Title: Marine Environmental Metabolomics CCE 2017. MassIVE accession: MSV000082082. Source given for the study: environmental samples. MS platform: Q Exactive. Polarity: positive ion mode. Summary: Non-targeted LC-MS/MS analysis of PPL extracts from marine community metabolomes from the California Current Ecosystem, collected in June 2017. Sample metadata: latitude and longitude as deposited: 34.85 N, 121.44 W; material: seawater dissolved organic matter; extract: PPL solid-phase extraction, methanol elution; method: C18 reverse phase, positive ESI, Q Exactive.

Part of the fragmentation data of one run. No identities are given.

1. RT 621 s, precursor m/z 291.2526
# Peak m/z	Intensity
83.0858	2.3
85.1014	26.2
89.0598	100.0
107.0705	5.7
133.0861	17.1
151.0967	28.1
273.1847	2.1

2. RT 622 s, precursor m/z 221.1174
# Peak m/z	Intensity
133.1014	3.3
137.0599	11.1
161.0964	100.0
165.0549	70.3
175.1121	23.1
179.1069	56.1
193.1228	3.8
203.1069	22.3
221.1176	71.0

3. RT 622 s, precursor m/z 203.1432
# Peak m/z	Intensity
119.0856	2.5
143.0855	1.0
156.0934	0.9
157.1014	5.4
159.1170	1.1
161.0962	1.4
161.1326	2.5
170.1091	12.0
185.1326	30.2
203.1432	100.0

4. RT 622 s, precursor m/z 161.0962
# Peak m/z	Intensity
91.0545	3.0
93.0702	1.7
105.0699	21.6
119.0857	14.1
121.0650	1.9
131.0856	2.2
133.0651	1.7
133.1013	22.7
146.0726	10.2
161.0963	100.0

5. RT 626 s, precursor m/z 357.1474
# Peak m/z	Intensity
93.0700	1.3
113.0598	1.5
121.0649	1.3
165.0906	1.3
227.1279	1.8
228.1315	5.4
296.2948	43.5
321.2589	1.4
339.2296	1.8
357.1472	100.0

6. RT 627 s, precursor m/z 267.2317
# Peak m/z	Intensity
81.0701	33.6
83.0857	29.5
95.0856	31.3
97.1014	20.1
98.9842	28.7
107.0857	42.2
109.1013	30.7
119.0856	29.8
141.1276	23.5
267.2321	100.0

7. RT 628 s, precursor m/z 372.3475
# Peak m/z	Intensity
81.0701	63.1
83.0858	75.5
95.0857	68.6
97.1013	100.0
109.1013	38.1
111.1171	58.0
123.1168	30.1
319.2996	47.4
354.3372	37.0
355.3214	31.3

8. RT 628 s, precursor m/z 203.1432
# Peak m/z	Intensity
111.9684	3.6
119.0858	3.2
133.1016	2.6
157.1016	4.5
159.1171	3.1
161.0966	3.5
161.1327	2.5
170.1094	10.4
185.1329	27.1
203.1435	100.0

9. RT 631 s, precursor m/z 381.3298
# Peak m/z	Intensity
113.0166	0.7
129.0480	13.6
131.0274	2.2
145.0430	15.8
347.2894	1.5
363.3191	7.4
365.2998	3.6
381.3301	100.0

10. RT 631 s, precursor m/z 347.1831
# Peak m/z	Intensity
85.0653	3.0
90.9764	2.9
95.0859	4.4
109.1010	3.3
121.1011	3.5
131.9202	3.4
157.1011	3.9
174.1281	6.8
301.1811	3.3
347.1844	100.0

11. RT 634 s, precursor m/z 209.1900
# Peak m/z	Intensity
83.0494	9.8
95.0855	3.1
97.0649	2.6
109.1013	2.8
111.0805	4.3
117.9599	3.3
121.1015	3.5
125.0963	10.6
139.1120	3.8
209.1903	100.0

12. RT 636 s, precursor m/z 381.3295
# Peak m/z	Intensity
95.0160	0.6
113.0170	0.9
129.0481	13.8
131.0271	2.2
145.0430	16.4
310.1077	2.1
347.2883	2.1
363.3191	6.6
365.2995	4.3
381.3303	100.0
